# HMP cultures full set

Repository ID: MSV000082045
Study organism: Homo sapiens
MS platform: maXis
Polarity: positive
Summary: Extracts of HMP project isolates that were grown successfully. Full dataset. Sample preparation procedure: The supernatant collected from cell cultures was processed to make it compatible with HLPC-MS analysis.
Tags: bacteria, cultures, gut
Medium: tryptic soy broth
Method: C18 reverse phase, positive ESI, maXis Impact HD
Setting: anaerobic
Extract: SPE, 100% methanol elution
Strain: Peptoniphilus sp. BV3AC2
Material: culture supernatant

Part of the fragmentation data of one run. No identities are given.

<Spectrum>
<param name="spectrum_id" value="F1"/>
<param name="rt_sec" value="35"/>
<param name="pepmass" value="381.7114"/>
<mz>136.0748 129.1023 215.1381 367.2084 181.0905 147.0456 240.1308 292.1421 374.2154 300.1801 239.1500 118.0665 332.6781 343.2328 84.0496 240.0936 368.1864 212.0771</mz>
<rel_int>100.0 17.7 16.8 7.8 7.7 7.6 6.2 6.2 5.8 5.5 5.2 5.0 5.0 4.8 4.3 4.2 4.2 4.1</rel_int>
</Spectrum>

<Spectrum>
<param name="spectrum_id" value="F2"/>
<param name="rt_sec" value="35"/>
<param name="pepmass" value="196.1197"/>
<mz>120.0785 151.0847 121.0295 98.0570 174.9833 103.0545 172.9891 178.9651 130.0853 154.0386 169.1515</mz>
<rel_int>100.0 29.2 28.3 21.7 20.8 17.9 17.9 14.1 11.3 11.3 10.4</rel_int>
</Spectrum>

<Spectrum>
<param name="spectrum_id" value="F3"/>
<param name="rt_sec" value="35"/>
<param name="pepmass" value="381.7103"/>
<mz>136.0760 215.1351 129.0997 381.7064 240.1356 292.1283 257.1238 239.1548 119.0448 358.7090 84.0456 372.6902 101.0735 315.1590 300.1833 342.6841 181.0965 189.0868 265.8576 280.9514 291.1723 84.0747 373.2059 375.2399 319.1564 363.1805 364.3673 110.0717</mz>
<rel_int>100.0 26.1 20.4 20.4 19.4 17.4 16.9 16.0 15.7 11.8 10.4 8.1 7.9 7.9 7.6 7.4 6.9 6.9 6.7 6.7 6.7 6.5 6.2 6.2 6.0 6.0 6.0 5.8</rel_int>
</Spectrum>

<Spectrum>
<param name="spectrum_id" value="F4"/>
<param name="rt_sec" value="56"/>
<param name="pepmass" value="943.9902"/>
<mz>943.9892 240.9703 940.9756 115.0359 285.0658 322.1442 796.9216 744.0676 252.0863 365.7424 654.2491 135.0004 262.8394 534.9222 796.7957 453.8873 665.9539 672.6093 720.1205 552.6373 749.8098 167.0020 208.0038 679.4680 750.0009 822.5130 648.6604 828.9672</mz>
<rel_int>100.0 6.4 6.4 6.2 6.2 6.2 6.2 5.7 5.5 5.5 5.3 5.0 5.0 5.0 5.0 4.6 4.6 4.6 4.6 4.3 4.3 4.1 4.1 4.1 4.1 4.1 3.9 3.9</rel_int>
</Spectrum>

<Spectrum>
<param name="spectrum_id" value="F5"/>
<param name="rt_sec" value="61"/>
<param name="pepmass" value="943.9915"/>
<mz>943.9917 582.3385 198.1306 417.9565 541.5997 680.8643 328.4010 906.3531 395.9869 458.7130 284.0885 805.5713 339.1830 422.4547 747.4787 309.9329 631.0233 756.3170 394.9250 531.6155 569.6238 644.3324 552.0304 652.2915 519.4553 663.7195 363.1444 697.9507</mz>
<rel_int>100.0 11.8 9.9 8.6 8.3 8.3 8.0 8.0 7.6 7.6 7.3 7.3 7.0 7.0 7.0 6.7 6.7 6.7 6.4 6.4 6.4 6.4 6.1 6.1 5.4 5.4 5.1 5.1</rel_int>
</Spectrum>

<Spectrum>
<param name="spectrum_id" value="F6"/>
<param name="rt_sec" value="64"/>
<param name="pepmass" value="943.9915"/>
<mz>943.9899 264.1362 476.7634 759.7746 196.9456 620.9128 940.9846 474.1853 542.1481 203.9754 227.1313 643.2477 414.7581 459.3117 523.3004 510.8975 571.4261 619.7675 693.1857 771.7360 497.8607 634.6375 687.7335 346.8661 411.0961 415.4402 458.8020 524.2543</mz>
<rel_int>100.0 10.0 9.0 9.0 8.6 8.6 8.6 8.0 8.0 7.6 7.6 7.6 7.3 7.3 7.3 6.9 6.9 6.6 6.6 6.6 6.2 6.2 6.2 5.9 5.9 5.9 5.9 5.5</rel_int>
</Spectrum>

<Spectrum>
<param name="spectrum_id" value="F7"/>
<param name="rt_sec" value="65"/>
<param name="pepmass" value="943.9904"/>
<mz>943.9974 168.0315 941.0236 652.8395 474.2299 661.0328 488.9023 657.6943 296.9390 736.0613 266.1180 712.5917 735.7410 298.1159 371.0674 313.3915 690.7601 653.4789 807.3845 168.0637 542.5438 692.1566 894.7828 562.3876 725.8787 923.0573 239.0927 451.3536</mz>
<rel_int>100.0 15.2 13.6 12.1 11.7 11.7 11.3 11.3 10.5 10.5 10.1 9.3 9.3 8.9 8.9 8.6 8.2 7.8 7.8 7.4 7.4 7.4 7.4 7.0 7.0 7.0 6.6 6.6</rel_int>
</Spectrum>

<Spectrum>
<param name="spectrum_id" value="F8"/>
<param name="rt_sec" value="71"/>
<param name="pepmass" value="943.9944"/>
<mz>943.9874 718.1132 774.8155 383.1599 425.8436 834.1349 541.7784 760.1257 306.7674 552.3364 579.6240 741.6745 685.3870 941.5522 802.6979 251.1404 344.2282 633.8099 642.8784 765.3330 779.1682 669.5759 781.2953 451.9352 464.8197 941.7476 860.1055 404.1219</mz>
<rel_int>100.0 10.1 8.2 7.1 6.9 6.6 6.3 6.3 6.1 6.1 5.8 5.8 5.6 5.6 5.3 5.0 4.8 4.8 4.8 4.8 4.8 4.5 4.5 4.2 4.2 4.2 4.0 3.7</rel_int>
</Spectrum>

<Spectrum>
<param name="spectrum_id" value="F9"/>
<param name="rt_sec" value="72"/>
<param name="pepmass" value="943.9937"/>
<mz>943.9922 285.8799 734.9168 404.0387 688.7179 237.1017 715.8415 628.6128 770.8052 667.2279 438.0100 782.7605 394.0398 509.6984 228.9197 888.3143 857.9990 872.1261 686.4881 688.6294 790.0106 475.7029 934.5673</mz>
<rel_int>100.0 10.3 7.6 7.0 6.5 5.9 5.9 5.7 5.7 5.4 5.1 5.1 4.6 4.6 4.3 4.3 3.8 3.8 3.5 3.5 3.5 3.2 3.2</rel_int>
</Spectrum>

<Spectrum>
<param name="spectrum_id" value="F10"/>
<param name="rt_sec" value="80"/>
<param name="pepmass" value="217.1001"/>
<mz>144.0818 217.0978 143.0693 145.0843 109.0781 167.0422 111.0376 171.1020 194.9099 176.0200 144.0578 152.9988</mz>
<rel_int>100.0 43.7 25.9 17.5 14.5 12.2 11.4 9.1 9.1 7.6 7.2 7.2</rel_int>
</Spectrum>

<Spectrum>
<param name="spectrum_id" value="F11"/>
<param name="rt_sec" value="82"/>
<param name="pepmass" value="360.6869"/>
<mz>360.6869 110.0737 116.0681 129.1040 355.1573 117.0722 226.1177 181.1224 84.0478 129.0787 176.1124 352.6662 149.0285 158.9686 253.1342 267.9641 288.9278 336.0397 359.1360 149.0612 305.1740 312.9214 346.1847 133.0984 251.1567 129.0463 156.1106 131.9730</mz>
<rel_int>100.0 57.5 57.0 47.3 30.0 24.2 20.3 17.4 16.4 16.4 16.4 15.9 15.0 14.5 14.5 14.5 14.0 13.5 13.5 13.0 13.0 13.0 13.0 12.6 12.6 12.1 12.1 11.6</rel_int>
</Spectrum>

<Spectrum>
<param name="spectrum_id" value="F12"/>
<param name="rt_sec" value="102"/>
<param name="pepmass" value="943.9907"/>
<mz>943.9941 522.3047 105.0711 661.9001 648.9606 741.2507 675.7823 193.0863 348.8689 191.0523 797.9200 753.3932 321.9190 248.9178 280.8847 233.1275 399.8312 813.4180 682.3972 931.3221 622.9426 684.6649 705.8386 750.4607 764.7901 898.3779 301.0562 830.7114</mz>
<rel_int>100.0 12.5 12.2 10.6 10.2 9.9 8.9 8.6 8.3 7.9 7.9 6.9 6.6 6.3 6.3 5.9 5.9 5.9 5.6 5.6 5.3 5.3 5.3 5.3 5.3 5.3 4.6 4.6</rel_int>
</Spectrum>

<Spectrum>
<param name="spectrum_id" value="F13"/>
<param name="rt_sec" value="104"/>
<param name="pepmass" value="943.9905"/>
<mz>943.9963 400.1268 251.0805 524.3484 710.7850 691.5226 572.3637 632.7783 463.2991 115.0356 498.7130 587.3106 182.0766 838.5286 923.0441 511.7631 539.6594 732.3253 462.3058 910.4980 406.7655 285.0606 400.3642 670.8004 750.1437 592.9849 671.9396 766.7479</mz>
<rel_int>100.0 10.8 9.9 9.6 9.3 8.7 8.4 7.8 7.5 7.2 7.2 7.2 6.9 6.9 6.9 6.6 6.6 6.6 6.3 6.3 6.0 5.7 5.7 5.7 5.7 5.4 5.1 5.1</rel_int>
</Spectrum>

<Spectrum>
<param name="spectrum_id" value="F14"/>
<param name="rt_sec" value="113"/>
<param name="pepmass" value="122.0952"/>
<mz>105.0681 113.9642 122.0971 107.0336 115.9742 90.9461 103.0522 109.9410</mz>
<rel_int>100.0 19.3 18.4 16.0 13.9 9.8 8.6 8.2</rel_int>
</Spectrum>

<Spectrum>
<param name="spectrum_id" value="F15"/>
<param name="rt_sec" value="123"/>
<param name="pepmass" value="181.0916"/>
<mz>181.0949 141.9565 113.9618 159.9682 130.9659 139.9603 125.0660 157.0546 123.0405 95.0858 177.9818 97.9784 131.9746 88.9283 170.9697 100.9453 127.1629 148.9787 161.9659 134.9336 136.1062 140.9697 177.0056</mz>
<rel_int>100.0 40.6 20.5 16.7 15.3 14.1 11.8 10.7 10.4 10.1 8.6 8.1 6.6 5.8 5.8 5.5 5.2 4.9 4.9 4.6 4.3 4.3 4.0</rel_int>
</Spectrum>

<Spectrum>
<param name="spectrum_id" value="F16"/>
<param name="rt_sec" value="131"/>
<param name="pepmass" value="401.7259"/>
<mz>244.1298 84.0808 147.0767 299.2084 136.0745 261.1242 129.1039 227.1061 130.0515 396.2592 281.1956 233.1271 155.1171 245.1296 300.2069 185.1397 110.0940 266.1665</mz>
<rel_int>100.0 28.5 26.6 19.3 15.8 15.3 10.5 10.3 10.2 10.0 9.2 7.4 6.6 6.4 4.3 4.3 4.1 4.0</rel_int>
</Spectrum>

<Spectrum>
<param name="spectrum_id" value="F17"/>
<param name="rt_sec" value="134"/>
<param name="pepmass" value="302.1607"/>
<mz>136.0750 227.1028 244.1320 197.1266 169.1337 261.1222 130.0517 84.0435 144.0825 287.1369 215.1279 147.0751 159.0956 244.1001 151.1253 283.1096 86.0942 115.0909 233.1281 137.0751 205.0972 247.1335 262.1171 155.0798 178.0401 245.1684 216.1409 113.0615</mz>
<rel_int>100.0 87.2 62.0 52.3 42.4 38.3 36.3 34.5 20.5 19.6 18.7 17.5 17.2 15.2 14.0 14.0 13.5 12.6 12.3 11.4 10.8 10.5 10.2 9.9 9.9 9.9 9.6 9.4</rel_int>
</Spectrum>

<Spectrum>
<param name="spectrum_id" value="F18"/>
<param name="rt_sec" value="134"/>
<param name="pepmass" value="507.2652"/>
<mz>507.2647 244.1638 110.0720 129.1013 111.0751 395.1956 266.1627 120.0801 277.1513 204.1162 147.1153 277.1898 249.1496 479.9924 238.8680 155.0932 217.1221 226.1641 249.0969 313.9072 491.5799 181.1289 244.0989 415.2759 268.9493 141.0952 234.1010 267.1571</mz>
<rel_int>100.0 73.4 62.3 30.2 22.3 15.7 15.4 13.8 13.1 12.8 12.1 12.1 11.8 11.8 11.5 11.1 11.1 11.1 11.1 11.1 11.1 10.8 10.8 10.8 10.5 10.2 10.2 10.2</rel_int>
</Spectrum>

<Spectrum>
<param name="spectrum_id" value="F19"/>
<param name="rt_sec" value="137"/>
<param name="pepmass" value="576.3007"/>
<mz>217.1160 314.1710 266.1251 419.7235 331.1634 235.1191 245.1231 468.2461 342.1881 110.0738 315.1634 428.2097 126.0543 120.0779 321.9451 234.1075 411.7154 468.7430 155.0939 524.2968 166.0650 335.2003 469.2543 101.0704 140.9994 332.1514 254.1002 209.0919</mz>
<rel_int>100.0 99.6 51.3 46.9 43.9 42.2 42.2 35.2 33.5 33.0 33.0 23.0 21.7 21.3 21.3 20.9 20.9 20.4 19.6 19.6 19.1 18.7 17.8 17.4 17.4 17.4 17.0 16.5</rel_int>
</Spectrum>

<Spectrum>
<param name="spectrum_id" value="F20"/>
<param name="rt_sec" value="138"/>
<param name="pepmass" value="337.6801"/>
<mz>244.1293 143.1175 233.1286 147.0769 261.1236 245.1323 171.1124 130.0496 227.1023 136.0742 84.0429 144.1190 268.1631 110.0707 234.1344</mz>
<rel_int>100.0 75.3 20.9 20.3 19.5 15.2 14.9 13.9 11.5 10.5 9.8 7.4 6.7 5.1 4.4</rel_int>
</Spectrum>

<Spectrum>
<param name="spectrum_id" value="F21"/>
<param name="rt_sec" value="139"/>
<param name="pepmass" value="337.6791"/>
<mz>244.1289 143.1173 147.0758 233.1280 171.1124 261.1228 130.0486 227.1018 245.1317 136.0751 144.1210 84.0437</mz>
<rel_int>100.0 69.5 17.7 17.4 16.9 14.7 13.1 12.2 11.5 6.8 5.6 5.0</rel_int>
</Spectrum>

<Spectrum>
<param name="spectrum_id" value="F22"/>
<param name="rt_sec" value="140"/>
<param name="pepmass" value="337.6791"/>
<mz>244.1288 143.1172 130.0492 261.1240 147.0768 171.1118 233.1281 245.1321 227.1027 136.0740 84.0436 144.1192 268.1642</mz>
<rel_int>100.0 80.1 20.9 19.3 19.2 16.5 15.0 14.6 13.3 13.2 10.6 6.1 4.6</rel_int>
</Spectrum>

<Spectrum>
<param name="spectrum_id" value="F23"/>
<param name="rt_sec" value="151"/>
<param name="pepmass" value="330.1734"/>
<mz>245.1135 268.1665 143.1180 217.1315 148.0588 120.0842 227.1040 171.1094 246.1141 130.0558 169.0998 172.1093 84.0428 301.0851 141.1043 273.1255 86.0982 194.1209 229.1679 98.0618 102.0371 237.0670 197.1186 218.1333 283.0709 120.0552 247.1284 275.1110</mz>
<rel_int>100.0 67.3 43.4 41.6 36.4 33.0 30.7 26.1 24.8 22.9 13.0 12.5 12.3 11.8 11.4 10.7 10.5 10.0 10.0 9.5 9.5 9.5 9.3 9.1 8.9 8.2 8.2 7.7</rel_int>
</Spectrum>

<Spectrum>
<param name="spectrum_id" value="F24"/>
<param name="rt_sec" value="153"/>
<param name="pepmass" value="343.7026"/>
<mz>229.1540 142.0968 214.1288 156.0944 169.1082 230.1574 120.0802 112.0862 186.1349 311.1811 197.1021 127.0864 155.0819 183.1479 216.1336 157.1071</mz>
<rel_int>100.0 33.2 29.4 15.9 15.1 14.5 11.8 11.3 10.2 9.3 8.5 8.0 7.1 4.6 4.4 4.3</rel_int>
</Spectrum>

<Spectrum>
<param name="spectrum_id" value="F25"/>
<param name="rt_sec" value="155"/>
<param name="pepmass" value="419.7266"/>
<mz>230.1131 337.2235 365.2163 155.0806 217.1336 399.2009 213.0864 183.1501 231.1163 252.1341 245.1277 120.0797 366.2207 86.0961 338.2291 127.0861 133.0599</mz>
<rel_int>100.0 36.5 23.5 22.7 21.5 13.2 12.1 11.9 10.0 9.0 8.8 8.6 7.1 5.9 5.7 5.6 4.2</rel_int>
</Spectrum>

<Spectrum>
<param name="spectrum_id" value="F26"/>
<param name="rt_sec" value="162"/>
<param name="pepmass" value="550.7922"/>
<mz>230.1135 136.0750 155.0814 365.2185 235.1438 217.1329 337.2239 183.1489 231.1158 263.1401 245.1286 213.0869 127.0863 120.0800 360.1923 133.0603</mz>
<rel_int>100.0 28.4 18.2 16.9 16.0 15.1 12.9 11.1 10.2 10.0 8.9 8.8 5.7 4.7 4.2 4.2</rel_int>
</Spectrum>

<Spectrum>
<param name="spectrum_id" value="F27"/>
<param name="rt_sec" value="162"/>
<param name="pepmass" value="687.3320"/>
<mz>229.1539 440.2495 217.0817 167.0791 120.0798 288.1185 218.0896 684.3732 534.2202 230.1568 171.0765 212.1005 189.0869 441.2515 207.1124 185.0924 86.0964 309.1416 183.1495 331.1781 430.7176 157.0952 685.3686 647.2997 239.1356 110.0721 587.8150 679.3204</mz>
<rel_int>100.0 22.5 19.3 15.0 14.1 13.7 11.1 10.4 10.1 9.9 9.3 9.3 9.0 8.9 8.4 8.4 8.3 8.3 7.7 6.9 6.0 5.8 5.6 5.3 5.2 5.1 4.9 4.9</rel_int>
</Spectrum>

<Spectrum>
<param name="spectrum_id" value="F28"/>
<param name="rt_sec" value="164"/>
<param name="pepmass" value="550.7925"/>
<mz>230.1129 136.0746 155.0805 365.2171 213.0870 217.1340 245.1273 231.0994 235.1423 183.1481 337.2251 120.0808 263.1427 229.1516 137.0774 360.1932 195.1146 233.1259 240.1707 215.1440 133.0638 127.0862 338.2292 119.0490 116.0695 399.2034 84.0768</mz>
<rel_int>100.0 34.7 29.0 26.5 19.4 18.3 16.5 16.4 15.6 13.5 12.9 9.4 8.3 8.0 7.6 6.3 5.7 5.5 5.3 5.2 5.0 4.9 4.6 4.5 4.4 4.3 4.1</rel_int>
</Spectrum>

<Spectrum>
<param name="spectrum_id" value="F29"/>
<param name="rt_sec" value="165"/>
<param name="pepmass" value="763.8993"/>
<mz>244.1288 245.1299 656.3224 337.2236 147.0757 230.1125 136.0749 217.1338 183.1490 263.1401 357.2138 657.3259 360.1904</mz>
<rel_int>100.0 14.6 12.1 8.5 7.7 7.7 7.2 6.2 6.0 5.4 4.7 4.5 4.4</rel_int>
</Spectrum>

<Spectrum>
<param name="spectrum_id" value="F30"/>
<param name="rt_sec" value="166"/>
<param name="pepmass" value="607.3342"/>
<mz>230.1127 136.0742 217.1333 155.0809 185.1656 231.1170 213.1598 183.1482 365.2175 213.0867 86.0952 245.1290 337.2221 133.0597 120.0792 594.3215 376.2241 116.0689 229.1539 240.1720</mz>
<rel_int>100.0 16.9 15.6 15.0 12.7 11.0 10.8 9.9 8.7 8.2 8.1 8.0 7.4 7.3 6.1 5.9 5.2 4.3 4.2 4.1</rel_int>
</Spectrum>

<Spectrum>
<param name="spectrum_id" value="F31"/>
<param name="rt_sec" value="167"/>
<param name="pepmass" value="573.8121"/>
<mz>474.7435 475.2439 171.1487 475.7454 199.1424 230.1124 476.2523 217.1323</mz>
<rel_int>100.0 67.7 20.1 16.3 9.8 8.3 5.0 4.2</rel_int>
</Spectrum>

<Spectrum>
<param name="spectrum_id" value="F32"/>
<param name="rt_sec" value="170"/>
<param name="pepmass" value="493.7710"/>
<mz>116.0690 235.1414 136.0766 217.1321 482.3082 120.0550 229.1502 86.0952 263.1345 399.1843 415.1883 337.2278 360.1387 155.0878 187.0809 482.6781 225.0788 491.3027 491.2451 242.0253 477.9820 113.0913 427.2086 439.2229 360.1863 344.1911 422.2349 120.0864</mz>
<rel_int>100.0 60.5 51.7 40.7 25.2 24.0 22.3 21.9 21.9 20.2 20.2 19.3 17.2 16.4 16.4 16.4 15.6 15.6 15.1 14.7 14.3 13.4 13.4 13.4 13.0 12.6 12.6 12.2</rel_int>
</Spectrum>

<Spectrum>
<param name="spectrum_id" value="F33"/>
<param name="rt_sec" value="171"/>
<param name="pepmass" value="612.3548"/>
<mz>174.0652 287.1501 199.1469 344.1786 227.1052 120.0822 583.3267 217.1324 171.1492 259.1552 86.0953 245.1205 298.2155 199.1064 200.1470 342.1737 229.1530 345.1782 201.1164 288.1551 230.1158 183.1490 175.0681 455.2664 584.3250 343.1877 346.1883 229.1143</mz>
<rel_int>100.0 58.7 46.3 23.3 19.9 19.3 18.9 17.5 16.9 16.2 15.2 14.0 12.6 12.1 11.7 11.5 10.8 10.7 10.5 10.1 9.9 9.6 9.2 8.7 8.7 7.3 7.3 7.0</rel_int>
</Spectrum>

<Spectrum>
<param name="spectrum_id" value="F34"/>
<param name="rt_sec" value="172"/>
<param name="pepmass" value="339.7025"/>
<mz>212.1167 116.0684 325.2051 185.1070 213.1213 186.1077 195.0910 115.0564 184.1039 223.0791 86.0973 144.0797 137.0812 246.1252 151.0895 220.9821 168.0807 121.0613 281.1268 224.0907 117.0745 214.1071 283.0972 299.0903</mz>
<rel_int>100.0 53.2 18.4 17.8 13.6 10.2 9.6 7.7 7.1 6.3 6.1 6.0 5.8 5.5 5.4 5.1 4.8 4.7 4.7 4.5 4.4 4.2 4.1 4.1</rel_int>
</Spectrum>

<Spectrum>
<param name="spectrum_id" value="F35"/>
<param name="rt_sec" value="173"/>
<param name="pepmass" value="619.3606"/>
<mz>326.2072 229.1599 120.0804 342.1777 344.1805 405.2132 217.1306 213.1603 199.1067 132.1011 227.1056 171.1476 230.1127 245.1095 560.2921 231.1713 583.3294 167.1128 584.3484 126.0572 455.3155 475.2519 183.1511 565.2861 270.0351 427.2756 360.2119 209.1242</mz>
<rel_int>100.0 99.4 72.8 72.8 69.2 59.8 55.0 45.0 40.8 40.2 39.1 37.9 33.1 31.4 31.4 30.8 30.8 29.6 28.4 27.2 27.2 26.6 26.0 26.0 24.3 24.3 23.7 23.1</rel_int>
</Spectrum>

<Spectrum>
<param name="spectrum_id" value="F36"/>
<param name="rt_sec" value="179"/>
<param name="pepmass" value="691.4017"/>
<mz>344.1830 342.1855 211.1454 126.0529 227.1012 199.1059 583.3236 86.0939 245.1251 424.7431 584.3267 195.1114 230.1178 120.0784 523.8177 212.0986 573.3645 455.2667 244.1302 620.3364 142.0840 358.2253 217.1323 167.1152 405.2042 639.3524 409.2445 425.2463</mz>
<rel_int>100.0 58.6 55.9 53.2 51.8 51.4 50.9 49.1 48.6 47.3 41.8 39.6 32.3 30.0 29.5 27.7 27.7 27.3 26.8 24.5 24.1 22.7 22.3 21.4 20.5 20.0 19.1 19.1</rel_int>
</Spectrum>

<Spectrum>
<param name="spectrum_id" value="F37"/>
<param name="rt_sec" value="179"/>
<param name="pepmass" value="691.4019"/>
<mz>344.1826 583.3192 86.0955 227.1027 688.4088 183.1512 343.1894 523.8146 222.1214 345.1823 244.1362 584.3174 120.0778 254.2125 294.1800 136.0784 245.1354 229.1098 439.2895 650.3858 217.1277 524.3409 573.3506 358.2191 195.1164 199.1295 233.0957 247.1275</mz>
<rel_int>100.0 53.3 48.5 45.4 41.9 31.9 29.7 28.0 26.2 23.6 23.1 21.0 20.5 19.7 19.7 18.8 18.3 17.9 17.9 17.9 17.0 17.0 17.0 16.6 16.2 16.2 16.2 16.2</rel_int>
</Spectrum>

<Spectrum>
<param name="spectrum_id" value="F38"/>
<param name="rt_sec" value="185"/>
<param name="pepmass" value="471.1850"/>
<mz>471.1883 402.6826 186.0245 182.0671 227.0971 347.1629 299.1563 308.1344 338.9130 135.1039 233.0607 341.1399 416.0603 299.1054 328.9129 351.0791 128.1018 152.0382 178.0851 275.1529 285.1236 317.1275 156.9268 203.1078 254.0894 362.9023 424.2513 317.0177</mz>
<rel_int>100.0 12.3 10.2 9.3 8.9 8.9 8.6 8.3 8.3 8.0 7.7 7.7 7.7 7.4 7.4 7.4 7.1 7.1 7.1 7.1 7.1 7.1 6.8 6.8 6.2 6.2 6.2 5.9</rel_int>
</Spectrum>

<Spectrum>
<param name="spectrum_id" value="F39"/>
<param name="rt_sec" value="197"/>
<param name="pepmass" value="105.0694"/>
<mz>105.0688 103.0566</mz>
<rel_int>100.0 5.5</rel_int>
</Spectrum>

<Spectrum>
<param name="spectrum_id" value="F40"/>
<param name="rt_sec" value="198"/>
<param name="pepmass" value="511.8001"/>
<mz>230.1125 254.2116 142.0836 401.2747 365.2249 231.1209 429.2744 155.0800 255.2098 337.2194 232.1201 183.1505 213.0820 402.2826 366.2198 430.2788 201.1340 341.2204 390.0414 429.3611 255.2352 251.1158 401.1328 401.3085 229.1297</mz>
<rel_int>100.0 83.8 21.2 12.9 11.8 11.7 11.7 9.0 9.0 8.2 7.9 7.7 6.5 6.5 6.2 6.0 5.2 5.2 4.4 4.4 4.3 4.2 4.2 4.2 4.0</rel_int>
</Spectrum>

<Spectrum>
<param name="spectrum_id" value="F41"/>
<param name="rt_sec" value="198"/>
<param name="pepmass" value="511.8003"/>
<mz>230.1125 254.2102 142.0858 365.2228 231.1167 255.2154 401.2783 429.2780 213.0898 337.2249 133.0614 402.2838</mz>
<rel_int>100.0 51.6 18.0 11.8 11.2 10.4 10.0 8.5 7.5 7.5 5.7 5.3</rel_int>
</Spectrum>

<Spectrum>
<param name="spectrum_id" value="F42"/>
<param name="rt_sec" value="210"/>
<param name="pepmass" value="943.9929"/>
<mz>943.9944 441.3732 423.3532 442.3900 191.1847 159.0296 229.2005 115.0361 642.6802 129.0532 365.0241 217.1834 247.1987 416.9919 461.0053 615.5173 149.1310 287.9832 347.0240 239.1745 251.1193 405.3302 416.7585 459.3727 536.8798 599.3845 606.4146 203.1817</mz>
<rel_int>100.0 63.6 35.3 16.6 14.8 14.5 14.5 14.1 13.1 11.7 11.3 10.6 10.6 10.6 10.6 10.6 10.2 9.9 9.9 9.5 9.5 9.5 9.5 9.5 9.5 9.5 9.5 9.2</rel_int>
</Spectrum>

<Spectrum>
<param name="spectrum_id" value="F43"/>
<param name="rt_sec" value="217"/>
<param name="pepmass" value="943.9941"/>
<mz>943.9927 841.1774 728.5129 296.8171 560.8017 358.2735 482.0349 445.0267 599.9100 935.8618 168.0405 813.8378 568.7680 927.0372 100.9512 418.7532 422.4897 613.4156 351.0025 569.6590 757.7039 792.5338 342.7612 433.3930 702.8786 756.7412 292.1189 388.4237</mz>
<rel_int>100.0 17.2 16.8 14.3 13.1 12.7 12.7 11.5 11.5 11.5 11.1 10.7 10.2 9.4 9.0 9.0 9.0 9.0 8.6 8.6 8.6 8.6 8.2 8.2 8.2 8.2 7.8 7.8</rel_int>
</Spectrum>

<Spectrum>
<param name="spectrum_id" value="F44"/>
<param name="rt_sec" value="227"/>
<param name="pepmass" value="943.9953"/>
<mz>943.9910 543.6010 247.0833 333.9716 698.7437 900.3852 894.9227 390.4102 423.3611 530.9992 729.4958 825.7886 876.9824 254.2209 705.1953 802.7449 870.9333 97.9696 224.9253 323.1599 467.2001 568.7006 941.4988 237.0756 614.8454 812.8269 135.0026 323.0611</mz>
<rel_int>100.0 10.9 10.2 9.2 9.2 9.2 8.9 8.6 7.9 7.9 7.9 7.9 7.9 7.6 7.2 7.2 7.2 6.9 6.9 6.9 6.9 6.9 6.9 6.6 6.6 6.6 6.2 6.2</rel_int>
</Spectrum>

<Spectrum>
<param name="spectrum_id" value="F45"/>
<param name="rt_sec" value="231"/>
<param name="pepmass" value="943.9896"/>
<mz>943.9977 132.9857 484.3856 862.4211 266.0249 630.1259 900.9370 127.0866 636.6452 654.8677 676.1976 682.6286 466.7055 682.6913 399.3933 491.4965 451.8998 623.8195 674.7774 179.0100 788.9706 795.9238 806.4724 121.0430 217.1089 801.7382 230.1133 234.8755</mz>
<rel_int>100.0 11.6 11.3 10.9 10.2 10.2 10.2 9.9 9.9 9.9 9.2 9.2 8.5 8.5 8.1 8.1 7.7 7.7 7.7 7.4 7.0 7.0 7.0 6.7 6.7 6.7 6.3 6.3</rel_int>
</Spectrum>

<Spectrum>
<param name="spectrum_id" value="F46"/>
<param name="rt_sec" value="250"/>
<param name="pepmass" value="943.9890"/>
<mz>943.9977 928.8018 142.9369 327.8825 606.2615 176.0315 330.3175 609.9422 671.8925 520.2840 590.8217 346.3740 509.3378 829.5289 260.9650 565.8698 80.9499 220.8317 288.8232 533.3486 698.9853 177.0143 460.7579 632.9954 154.9240 756.7861 846.9415 187.0500</mz>
<rel_int>100.0 15.7 13.9 13.9 13.9 13.0 13.0 13.0 12.6 12.1 12.1 11.2 11.2 11.2 10.8 10.3 9.9 9.9 9.9 9.9 9.9 9.4 9.4 9.4 9.0 9.0 9.0 8.5</rel_int>
</Spectrum>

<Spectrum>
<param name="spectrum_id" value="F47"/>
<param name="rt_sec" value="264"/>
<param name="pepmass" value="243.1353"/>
<mz>243.1335 219.0893 198.9919 154.0727 221.0496 193.0988 120.0897 240.0277 222.9897 144.9610 188.9668 189.0876 220.0226 215.8932 216.0417</mz>
<rel_int>100.0 8.0 6.8 6.6 6.6 5.3 4.1 4.1 3.9 3.7 3.7 3.7 3.1 2.9 2.3</rel_int>
</Spectrum>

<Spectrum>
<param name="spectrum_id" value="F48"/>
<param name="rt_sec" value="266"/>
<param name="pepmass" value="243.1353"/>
<mz>243.1352 220.8537 230.1462 97.9886 117.0794 142.9686 191.1084 210.9797 238.9464 222.0050 235.1110 223.0810 139.0385 159.9465 207.1300 190.0912 201.1808 156.0760 173.0125 159.0651 234.0964 120.0758 217.9988 142.0652</mz>
<rel_int>100.0 12.2 12.2 11.8 11.8 11.8 11.8 11.4 11.4 11.0 11.0 10.6 10.2 10.2 10.2 9.8 9.4 8.6 8.2 7.8 7.8 7.3 7.3 6.9</rel_int>
</Spectrum>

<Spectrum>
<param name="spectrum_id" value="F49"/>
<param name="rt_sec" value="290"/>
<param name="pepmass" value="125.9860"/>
<mz>84.9597 84.9373 83.9733 124.0829</mz>
<rel_int>100.0 12.0 10.1 9.7</rel_int>
</Spectrum>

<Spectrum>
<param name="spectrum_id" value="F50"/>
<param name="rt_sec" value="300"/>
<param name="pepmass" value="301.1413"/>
<mz>301.1447 98.9912 115.9579 192.0153 251.9157 84.9650 80.9429 97.1008 231.1742 281.1312 116.0014 212.9319 253.0884 272.8972 212.0053 102.0010 223.0538 88.9499 283.0385</mz>
<rel_int>100.0 10.9 10.0 10.0 10.0 8.4 8.0 7.7 7.4 7.1 6.1 6.1 5.8 5.5 5.1 4.8 4.5 4.2 4.2</rel_int>
</Spectrum>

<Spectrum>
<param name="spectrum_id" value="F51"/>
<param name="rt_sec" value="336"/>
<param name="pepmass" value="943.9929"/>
<mz>943.9888 719.0303 159.0087 279.7510 620.9410 537.1685 266.0044 903.0544 171.0779 263.0271 624.2877 834.9051 641.6292 301.0714 455.8812 170.0810 475.7526 150.0078 321.1659 569.8099 577.6765 697.2106 703.7355 769.9490 803.6199 832.4991 341.9157 464.7256</mz>
<rel_int>100.0 16.2 15.1 14.6 14.6 14.1 13.1 13.1 12.6 12.6 12.6 12.6 12.1 11.6 11.6 11.1 11.1 10.6 10.6 10.6 10.6 10.6 10.6 10.6 10.6 10.6 10.1 10.1</rel_int>
</Spectrum>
